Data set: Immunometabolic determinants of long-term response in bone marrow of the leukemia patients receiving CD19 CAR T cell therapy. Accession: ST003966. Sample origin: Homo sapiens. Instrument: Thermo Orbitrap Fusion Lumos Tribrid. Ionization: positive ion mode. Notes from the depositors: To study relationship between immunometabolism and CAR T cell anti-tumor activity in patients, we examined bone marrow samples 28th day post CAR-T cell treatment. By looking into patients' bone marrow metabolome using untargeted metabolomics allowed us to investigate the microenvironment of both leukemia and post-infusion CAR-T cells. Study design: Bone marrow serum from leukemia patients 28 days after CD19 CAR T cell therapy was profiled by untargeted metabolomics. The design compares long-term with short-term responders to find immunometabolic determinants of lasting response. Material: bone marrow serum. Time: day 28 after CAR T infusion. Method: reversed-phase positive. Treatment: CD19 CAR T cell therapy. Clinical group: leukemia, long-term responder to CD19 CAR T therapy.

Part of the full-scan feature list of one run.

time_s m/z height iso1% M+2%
632 724.4968 1.1e6 - -
632 773.5274 1.0e6 - -
632 621.1109 1.0e6 - -
632 714.9897 8.3e5 - -
633 144.9568 5.1e6 - -
633 228.2324 4.4e6 - -
633 123.0804 3.5e6 - -
633 722.4986 1.6e6 57 -
633 718.5055 1.4e6 - -
633 112.5194 1.3e6 - -
633 827.5900 1.2e6 89 -
633 669.8086 1.0e6 - -
633 845.5843 9.7e5 - -
633 761.5162 9.7e5 - -
633 638.4476 8.9e5 - -
633 190.9987 4.9e6 - -
633 442.2717 4.3e6 49 -
633 559.3711 4.1e6 77 -
633 441.7723 3.1e6 - -
633 331.2128 3.0e6 - -
633 222.1145 2.7e6 - -
633 558.8709 2.7e6 - -
633 190.0009 2.0e6 - -
633 571.3709 2.0e6 87 -
633 211.2056 1.9e6 - -
633 468.3896 1.8e6 - -
633 540.5349 1.8e6 - -
633 733.0313 1.7e6 - -
633 734.4977 1.5e6 - -
633 570.8706 1.3e6 - -
633 664.4637 1.3e6 - -
633 749.5099 1.3e6 - -
633 713.4918 1.2e6 - -
633 285.2426 1.2e6 - -
633 491.3738 1.1e6 - -
633 734.0074 1.1e6 - -
633 380.3371 1.1e6 - -
633 818.6080 1.0e6 - -
633 733.8496 8.3e5 - -
633 394.3163 8.3e5 - -
633 709.9919 8.1e5 102 -
634 221.6160 3.6e6 - -
634 512.4157 1.7e6 - -
634 217.1048 1.4e6 - -
634 806.0771 1.3e6 - -
634 465.3574 9.9e5 - -
634 638.6991 8.8e5 - -
634 677.9690 8.5e5 - -
634 564.4212 2.1e6 55 -
634 782.2150 1.8e6 - -
634 718.8414 1.5e6 - -
634 767.2049 1.2e6 - -
634 685.9766 1.0e6 - -
634 670.1438 9.7e5 - -
634 682.9709 8.9e5 - -
635 112.5195 1.3e6 - -
635 748.2704 1.1e6 - -
635 663.9656 1.1e6 - -
636 637.4686 2.0e6 82 -
636 768.5892 1.9e6 - -
636 655.4679 1.4e6 - -
636 424.3636 1.2e6 - -
636 646.4469 9.5e5 - -
636 591.7607 8.8e5 - -
636 101.0113 8.6e5 - -
636 704.6864 8.6e5 - -
636 464.3135 1.7e6 - -
636 521.4202 1.4e6 - -
636 509.3354 1.1e6 - -
636 606.7701 1.1e6 - -
636 811.5321 1.1e6 - -
636 766.0262 1.0e6 - -
637 835.6031 2.0e6 - -
637 775.5325 1.2e6 - -
637 726.8319 9.3e5 - -
637 674.9721 8.3e5 124 -
637 542.4079 1.3e6 - -
637 700.7387 1.3e6 - -
637 716.8287 9.4e5 - -
637 839.5731 9.4e5 - -
637 801.3485 8.8e5 - -
638 710.5160 1.8e6 102 -
638 704.1663 1.4e6 87 -
638 722.5029 1.3e6 - -
638 689.4871 1.2e6 - -
638 655.1337 1.0e6 - -
638 784.0649 9.3e5 - -
638 712.9907 8.4e5 - -
638 748.5224 2.3e6 - -
638 770.5689 1.1e6 - -
638 700.4851 9.6e5 - -
638 640.4535 9.1e5 141 -
638 737.2641 9.0e5 - -
638 721.9979 8.2e5 - -
639 178.2874 5.3e6 - -
639 767.5781 1.7e6 - -
639 816.2366 9.4e5 - -
639 350.2902 8.4e5 - -
640 688.5027 2.1e6 60 -
640 862.4951 1.6e6 - -
